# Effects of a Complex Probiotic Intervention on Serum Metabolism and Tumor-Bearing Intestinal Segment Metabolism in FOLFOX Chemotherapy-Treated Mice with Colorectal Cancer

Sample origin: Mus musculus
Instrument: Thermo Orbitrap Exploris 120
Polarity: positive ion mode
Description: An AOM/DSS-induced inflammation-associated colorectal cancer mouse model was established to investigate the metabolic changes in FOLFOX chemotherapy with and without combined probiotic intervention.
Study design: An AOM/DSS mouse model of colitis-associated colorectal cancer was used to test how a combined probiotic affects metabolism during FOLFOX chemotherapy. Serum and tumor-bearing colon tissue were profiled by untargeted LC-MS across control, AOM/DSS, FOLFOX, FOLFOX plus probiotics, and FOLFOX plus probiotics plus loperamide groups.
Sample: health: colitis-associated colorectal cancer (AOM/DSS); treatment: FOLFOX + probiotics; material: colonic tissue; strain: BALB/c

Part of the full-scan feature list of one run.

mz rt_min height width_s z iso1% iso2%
74.096 0.04 1.6e7 10 - - -
74.096 0.20 1.5e7 8 - - -
680.479 0.25 3.8e7 2 1 47 12
663.453 0.25 2.3e7 2 1 47 12
536.165 0.25 2.0e7 2 1 49 31
736.542 0.25 1.2e7 2 1 51 14
702.213 0.25 9.8e6 2 1 61 49
776.232 0.25 6.7e6 2 1 75 60
610.184 0.25 4.7e6 2 1 57 -
429.372 0.26 4.1e7 3 - - -
408.293 0.26 3.7e7 2 1 27 -
708.511 0.26 3.5e7 3 1 49 12
430.378 0.26 2.8e7 3 1 25 -
628.194 0.26 9.4e6 2 1 55 -
658.540 0.26 5.8e6 3 - - -
812.655 0.26 5.5e6 3 1 58 -
682.540 0.26 5.1e6 3 - - -
684.555 0.26 4.0e6 3 - - -
686.571 0.26 3.9e6 3 - - -
447.383 0.26 3.2e6 3 - - -
706.540 0.26 3.2e6 3 - - -
502.316 0.27 5.3e7 2 - - -
354.336 0.27 2.6e7 2 - - -
421.317 0.27 2.4e7 2 - - -
520.508 0.27 2.2e7 3 - - -
393.286 0.27 2.0e7 2 - - -
352.320 0.27 1.9e7 2 - - -
376.259 0.27 9.1e6 2 - - -
340.230 0.27 8.2e6 2 - - -
532.353 0.27 5.4e6 2 - - -
504.322 0.27 3.2e6 3 - - -
460.269 0.28 7.2e7 3 - - -
415.211 0.28 4.1e7 3 1 26 -
581.239 0.28 6.0e6 2 - - -
294.227 0.28 5.8e6 2 - - -
296.243 0.28 5.7e6 2 - - -
352.269 0.28 4.4e6 2 - - -
354.285 0.28 4.0e6 2 - - -
308.243 0.28 3.5e6 3 - - -
432.237 0.29 3.7e7 2 - - -
228.195 0.29 2.0e7 3 1 15 -
836.543 0.29 1.0e7 3 - - -
282.227 0.29 9.6e6 3 - - -
340.269 0.29 8.7e6 3 - - -
339.289 0.29 7.0e6 4 - - -
326.253 0.29 6.9e6 2 - - -
280.211 0.29 3.5e6 2 - - -
324.237 0.29 3.4e6 3 - - -
833.587 0.30 1.3e7 3 - - -
251.185 0.30 8.8e6 4 1 13 -
309.227 0.30 7.4e6 2 - - -
774.541 0.30 5.4e6 3 1 52 -
820.524 0.30 5.3e6 4 1 53 -
384.295 0.30 4.9e6 3 - - -
312.237 0.30 3.6e6 3 - - -
132.102 0.30 3.2e6 6 - - -
370.279 0.30 3.1e6 2 - - -
776.556 0.30 3.1e6 3 - - -
786.598 0.32 9.9e7 2 1 46 27
746.604 0.32 2.6e7 3 1 44 10
744.589 0.32 2.0e7 3 1 44 -
724.527 0.32 9.6e6 3 - - -
87.400 0.32 4.1e6 2 - - -
796.582 0.32 4.0e6 4 - - -
87.176 0.32 3.4e6 2 - - -
760.582 0.33 2.5e8 3 1 43 12
758.568 0.33 2.5e8 3 1 46 -
734.568 0.33 9.1e7 3 1 44 11
732.553 0.33 6.7e7 3 1 43 -
756.552 0.33 1.6e7 4 1 47 -
706.537 0.33 1.5e7 3 1 42 9
730.537 0.33 8.1e6 3 1 44 -
718.573 0.33 7.0e6 3 1 42 -
768.551 0.33 6.1e6 4 1 45 25
720.552 0.33 4.7e6 3 1 37 -
746.567 0.33 4.7e6 3 1 50 16
798.538 0.33 4.3e6 3 1 46 15
796.523 0.33 4.3e6 3 1 47 -
744.552 0.33 3.8e6 5 1 47 -
764.520 0.33 3.8e6 3 1 47 -
81.395 0.33 3.1e6 3 - - -
740.521 0.33 3.1e6 3 1 41 -
720.588 0.33 3.0e6 3 1 32 -
754.535 0.33 3.0e6 5 1 54 -
228.195 0.35 5.0e6 4 - - -
189.066 0.37 1.2e7 5 1 11 -
237.123 0.37 3.8e6 5 1 13 -
172.133 0.37 3.4e6 5 - - -
790.559 0.37 3.1e6 3 1 45 -
223.154 0.38 9.5e6 5 1 10 -
189.123 0.38 8.2e6 4 1 8 -
191.081 0.38 5.9e6 5 1 10 -
281.195 0.38 5.7e6 5 1 14 -
217.154 0.38 5.5e6 4 1 10 -
245.136 0.38 3.6e6 5 1 12 -
255.065 0.38 3.1e6 3 1 15 -
173.071 0.39 5.0e7 3 1 10 -
203.139 0.39 1.3e7 4 1 9 2
104.070 0.39 1.1e7 3 1 5 -
267.180 0.39 5.3e6 3 1 13 -
325.248 0.39 4.7e6 3 - - -
212.164 0.39 3.9e6 3 - - -
175.086 0.39 3.6e6 3 1 9 -
358.368 0.40 1.8e7 3 1 24 21
233.149 0.40 9.6e6 3 1 10 -
209.138 0.40 8.7e6 3 1 11 -
253.118 0.40 8.1e6 3 1 13 -
108.055 0.40 5.6e6 5 - - -
134.081 0.40 4.7e6 3 - - -
231.120 0.40 3.0e6 3 - - -
330.336 0.41 1.8e7 3 1 22 -
370.277 0.41 1.3e7 2 1 24 -
90.055 0.41 1.1e7 3 1 4 -
192.159 0.41 4.0e6 5 1 10 -
372.293 0.41 3.8e6 2 - - -
792.576 0.41 3.1e6 2 1 52 -
332.331 0.42 3.3e8 5 1 25 3
344.261 0.42 1.2e7 2 1 21 4
274.273 0.44 8.3e8 3 1 17 2
318.300 0.44 1.1e7 3 1 17 -
195.122 0.45 3.7e7 3 1 8 -
217.104 0.45 1.6e7 3 1 7 -
240.180 0.45 9.3e6 3 1 10 -
175.107 0.45 5.8e6 4 1 7 8
233.078 0.45 4.6e6 3 1 11 -
212.149 0.45 3.7e6 3 - - -
91.054 0.45 3.6e6 5 1 8 -
304.299 0.46 4.2e8 5 1 23 2
127.080 0.46 9.6e6 3 - - -
191.102 0.46 6.8e6 5 1 8 3
151.096 0.46 3.9e6 3 1 8 -
239.149 0.47 3.0e7 4 1 10 1
284.206 0.47 1.3e7 4 1 13 -
124.058 0.47 1.3e7 3 1 2 -
256.175 0.47 1.0e7 4 1 12 -
261.131 0.47 7.8e6 3 1 11 -
277.104 0.47 6.4e6 3 1 11 -
120.065 0.47 6.0e6 4 - - -
363.082 0.47 3.6e6 5 1 17 -
279.097 0.47 3.3e6 3 - - -
300.201 0.48 7.2e6 4 1 13 -
283.175 0.48 6.5e6 4 1 14 -
161.092 0.49 1.6e7 5 1 7 -
300.289 0.51 1.9e7 5 1 18 2
282.279 0.51 9.6e6 5 1 19 -
108.055 0.51 6.7e6 7 1 6 -
187.107 0.55 5.1e6 3 1 10 -
147.076 0.56 2.4e7 3 1 6 2
74.096 0.56 1.6e7 5 - - -
111.055 0.56 1.2e7 6 1 5 -
177.087 0.56 8.8e6 3 1 7 -
244.263 0.56 8.1e6 3 1 16 -
398.290 0.56 5.8e6 5 1 22 -
458.472 0.56 5.5e6 3 1 37 -
242.284 0.56 4.1e6 3 1 17 -
90.055 0.56 3.5e6 3 - - -
816.589 0.57 1.4e7 3 1 53 -
854.569 0.57 1.1e7 3 1 53 -
886.631 0.57 7.0e6 2 1 57 -
298.096 0.57 5.8e6 3 - - -
214.253 0.57 4.3e6 3 1 17 -
766.574 0.58 7.0e7 3 1 48 -
792.589 0.58 3.9e7 3 1 50 -
790.574 0.58 3.6e7 3 1 49 -
818.605 0.58 3.1e7 3 1 54 -
774.542 0.58 1.8e7 3 1 49 -
858.600 0.58 1.1e7 3 1 56 -
776.556 0.58 9.7e6 4 1 50 -
822.637 0.58 7.1e6 3 1 44 25
860.613 0.58 6.4e6 3 1 50 -
856.582 0.58 5.1e6 3 1 48 -
862.630 0.58 4.5e6 3 1 52 -
864.646 0.58 4.2e6 3 1 59 28
92.734 0.58 3.3e6 2 - - -
88.290 0.58 3.0e6 3 - - -
810.599 0.59 2.9e8 4 1 50 16
834.599 0.59 7.6e7 3 1 53 -
794.604 0.59 7.1e7 4 1 51 20
832.583 0.59 3.2e7 4 1 49 -
360.362 0.59 2.0e7 3 1 26 4
838.630 0.59 1.4e7 4 1 48 16
90.067 0.59 1.2e7 4 - - -
830.568 0.59 1.1e7 4 1 52 -
752.557 0.59 1.0e7 7 1 40 18
90.179 0.59 6.0e6 3 - - -
380.330 0.59 4.6e6 3 - - -
848.556 0.59 3.8e6 5 1 54 20
772.527 0.59 3.1e6 4 1 49 -
808.583 0.60 9.4e7 5 1 48 -
806.568 0.60 8.5e7 4 1 50 -
748.527 0.60 2.1e7 6 1 52 -
750.542 0.60 1.8e7 5 1 42 -
89.619 0.60 3.6e6 3 - - -
332.330 0.61 1.1e9 4 1 25 3
86.953 0.61 1.1e7 6 - - -
87.064 0.61 5.0e6 3 - - -
1113.891 0.61 3.4e6 3 1 73 41
304.299 0.62 2.7e9 4 1 23 2
782.568 0.62 2.4e8 6 1 50 -
91.054 0.62 1.8e7 4 1 3 -
742.574 0.62 9.7e6 7 1 50 -
91.056 0.62 6.5e6 5 1 8 -
804.551 0.62 5.6e6 5 1 56 -
772.620 0.62 4.4e6 6 1 47 -
318.315 0.62 3.7e6 4 1 36 -
84.286 0.62 3.6e6 3 - - -
1085.861 0.62 3.3e6 3 1 80 60
784.582 0.63 1.1e8 7 1 43 -
724.527 0.63 2.1e7 7 1 49 20
770.604 0.63 1.1e7 6 1 43 -
84.510 0.63 7.1e6 2 - - -
212.237 0.63 5.2e6 4 1 13 -
796.582 0.63 4.4e6 5 - - -
814.626 0.63 4.2e6 6 1 35 19
338.260 0.63 4.1e6 5 - - -
84.397 0.63 3.9e6 3 - - -
84.621 0.63 3.7e6 3 - - -
820.525 0.63 3.7e6 5 1 41 -
786.599 0.65 1.1e8 8 1 48 26
744.589 0.65 2.2e7 9 1 43 -
780.551 0.65 8.7e6 9 1 54 -
87.400 0.65 4.1e6 4 - - -
87.177 0.65 3.2e6 8 - - -
792.552 0.66 4.6e6 7 1 57 -
346.309 0.66 3.0e6 4 1 27 -
772.582 0.66 3.0e6 8 1 56 -
276.269 0.66 2.9e6 4 - - -
746.605 0.67 2.9e7 9 1 44 13
768.552 0.67 1.1e7 9 1 46 20
764.522 0.67 8.1e6 9 1 52 -
766.535 0.67 4.4e6 8 1 40 -
798.538 0.67 3.3e6 8 1 45 -
754.535 0.67 3.0e6 9 1 54 -
760.582 0.68 2.6e8 9 1 43 12
758.568 0.68 2.5e8 9 1 47 -
342.336 0.68 6.0e6 5 1 24 -
796.524 0.68 3.5e6 8 1 46 -
318.279 0.69 1.2e7 5 1 22 -
756.553 0.70 1.5e7 9 1 48 -
84.286 0.70 1.2e7 8 - - -
84.510 0.70 9.9e6 7 - - -
84.397 0.70 5.5e6 7 - - -
84.621 0.70 4.8e6 5 - - -
732.553 0.71 7.7e7 8 1 45 -
730.537 0.71 9.2e6 8 1 47 -
74.096 0.71 8.8e6 3 - - -
718.574 0.71 7.8e6 9 1 46 -
744.552 0.71 6.4e6 9 1 44 -
740.521 0.71 5.9e6 9 1 53 -
746.567 0.71 5.7e6 9 1 41 25
81.619 0.71 5.1e6 3 - - -
742.535 0.71 3.8e6 9 1 45 -
81.395 0.71 3.6e6 6 - - -
720.589 0.71 3.6e6 9 1 49 14
348.326 0.71 3.1e6 6 1 28 -
734.568 0.72 1.1e8 9 1 43 11
720.552 0.72 6.5e6 8 1 42 11
716.522 0.75 3.6e6 9 1 45 -
718.536 0.75 3.1e6 10 1 44 -
706.537 0.76 2.2e7 9 1 45 11
228.268 0.78 6.9e6 8 1 19 -
102.128 0.79 4.0e6 8 - - -
74.096 0.80 1.3e7 5 - - -
320.294 0.81 2.1e7 6 1 23 3
74.096 0.82 1.4e7 3 - - -
111.055 0.82 8.4e6 15 1 5 -
102.128 0.82 4.1e6 3 - - -
200.237 0.85 8.4e6 7 1 15 -
318.300 0.91 5.6e7 3 1 19 2
230.248 0.91 2.4e7 5 1 15 1
154.097 0.91 3.0e6 5 1 7 -
218.113 0.92 5.8e6 4 1 9 -
200.103 0.92 3.5e6 4 1 9 -
353.232 0.94 2.8e7 5 1 23 3
74.096 0.97 1.4e7 7 - - -
102.128 0.97 4.1e6 6 - - -
111.055 1.06 6.7e6 7 - - -
136.062 1.07 6.5e6 3 1 6 -
102.128 1.08 4.2e6 3 - - -
338.050 1.12 3.6e6 13 - - -
713.066 1.13 2.0e7 10 1 8 79
711.069 1.13 1.7e7 10 1 9 -
717.061 1.13 8.8e6 10 1 6 41
709.072 1.13 8.7e6 10 1 8 -
102.128 1.13 4.6e6 4 - - -
137.045 1.18 6.2e7 2 - - -
137.045 1.23 7.0e8 7 1 5 -
114.066 1.23 4.9e7 5 1 5 -
273.084 1.23 4.0e7 5 1 10 1
175.001 1.23 1.3e7 5 1 6 8
250.104 1.23 1.3e7 5 1 10 -
159.028 1.23 1.2e7 5 1 6 -
182.103 1.23 1.1e7 7 1 7 -
138.043 1.23 9.8e6 7 1 6 -
295.066 1.23 4.6e6 5 1 10 -
268.104 1.26 4.7e7 6 1 11 1
239.106 1.34 1.1e7 2 1 9 -
137.045 1.36 2.9e8 6 - - -
331.205 1.36 3.5e6 3 1 20 -
182.103 1.37 1.4e7 7 1 9 -
175.001 1.37 9.9e6 9 1 5 7
159.028 1.37 7.1e6 10 1 6 -
74.096 1.38 1.4e7 3 - - -
533.325 1.40 8.7e6 5 1 29 6
111.055 1.42 4.9e6 19 - - -
226.082 1.42 3.7e6 5 1 9 -
456.405 1.43 6.8e6 9 1 30 5
476.373 1.43 3.7e6 9 1 32 -
454.389 1.44 9.3e6 10 1 31 -
198.062 1.47 6.0e6 4 1 7 -
448.342 1.49 3.4e7 9 1 30 -
452.373 1.50 5.0e6 9 1 30 -
245.186 1.50 4.4e6 8 1 13 -
166.072 1.51 7.7e6 5 1 7 -
450.357 1.51 3.0e6 9 - - -
428.373 1.52 7.3e7 9 1 28 4
426.357 1.53 4.2e7 8 1 29 -
74.096 1.54 1.6e7 3 - - -
424.342 1.57 1.5e7 8 1 27 -
102.128 1.57 8.8e6 18 1 6 -
414.357 1.57 3.7e6 7 1 26 4
74.096 1.59 1.8e7 5 - - -
400.341 1.61 1.5e8 7 1 26 4
813.683 1.62 2.1e7 7 1 47 13
398.326 1.62 8.6e6 7 1 25 -
312.130 1.62 3.8e6 5 1 13 -
811.668 1.63 2.6e7 7 1 53 -
809.652 1.63 4.0e6 7 1 59 -
785.652 1.64 4.5e6 7 1 45 -
783.637 1.66 4.5e6 7 1 52 -
372.310 1.68 2.7e7 5 1 23 3
74.096 1.68 1.8e7 7 1 5 -
757.621 1.68 8.4e6 6 1 51 -
78.175 1.68 7.3e6 2 - - -
298.114 1.68 6.6e6 5 1 11 -
759.635 1.68 4.5e6 6 1 41 -
88.112 1.68 4.1e6 20 - - -
166.072 1.68 4.1e6 5 - - -
370.295 1.69 3.4e6 6 1 25 -
78.287 1.70 9.0e6 3 - - -
731.605 1.71 5.4e7 5 1 43 12
729.590 1.71 3.9e7 5 1 44 -
78.175 1.72 3.0e7 3 - - -
717.590 1.72 5.5e6 5 1 46 12
703.573 1.73 6.6e8 5 1 44 11
725.556 1.73 2.2e7 6 1 42 12
741.530 1.73 1.7e7 5 1 46 17
78.287 1.73 1.3e7 3 - - -
184.073 1.73 3.1e6 6 - - -
78.398 1.73 3.0e6 5 - - -
701.559 1.74 6.1e7 5 1 43 -
689.559 1.74 1.6e7 5 1 42 11
155.174 1.74 1.3e7 4 1 7 -
572.370 1.74 4.2e6 5 1 32 8
508.376 1.74 3.5e6 5 1 31 -
77.951 1.74 3.0e6 4 - - -
146.117 1.75 2.2e7 4 1 8 -
568.339 1.75 1.5e7 5 1 35 -
181.028 1.75 3.4e6 27 - - -
506.360 1.76 1.0e7 5 1 28 -
675.543 1.76 7.7e6 5 1 43 8
344.279 1.76 3.8e6 5 1 24 -
544.339 1.78 5.8e7 5 1 31 -
279.079 1.78 3.3e7 4 1 13 5
74.096 1.78 1.6e7 11 - - -
165.051 1.78 5.4e6 29 - - -
88.112 1.78 4.9e6 11 1 6 -
608.464 1.78 3.4e6 5 1 34 9
231.170 1.79 4.4e6 7 1 14 -
466.329 1.80 2.7e7 5 1 26 4
102.128 1.80 8.0e6 11 - - -
606.449 1.80 2.9e6 4 1 33 -
480.344 1.81 9.0e7 4 1 28 4
464.313 1.81 6.9e7 4 1 25 -
904.590 1.81 1.7e7 4 1 50 15
112.050 1.81 1.1e7 5 1 5 -
526.292 1.81 7.6e6 5 1 28 -
580.433 1.81 5.9e6 4 1 34 6
902.573 1.81 4.7e6 4 1 55 -
228.098 1.81 3.4e6 5 1 12 -
520.339 1.82 8.1e7 4 1 28 -
502.292 1.82 8.7e6 5 1 28 -
578.417 1.82 6.9e6 4 1 30 -
249.126 1.82 4.6e6 3 1 11 -
600.402 1.82 3.1e6 4 1 38 13
533.325 1.83 3.3e7 4 1 28 6
516.299 1.83 3.6e6 5 1 33 -
452.313 1.83 3.4e6 5 1 30 -
836.543 1.84 1.5e7 4 1 48 26
462.297 1.84 1.2e7 5 1 27 -
552.402 1.84 9.8e6 4 1 27 5
494.324 1.84 6.9e6 4 1 26 -
572.370 1.84 6.7e6 4 1 38 -
876.557 1.84 4.4e6 4 1 47 -
592.469 1.84 3.6e6 4 1 37 -
438.297 1.85 1.0e8 3 1 23 4
550.386 1.85 2.9e7 4 1 33 -
812.543 1.85 1.7e7 4 1 49 22
460.280 1.85 4.2e6 3 1 23 -
631.122 1.86 1.4e7 3 1 25 -
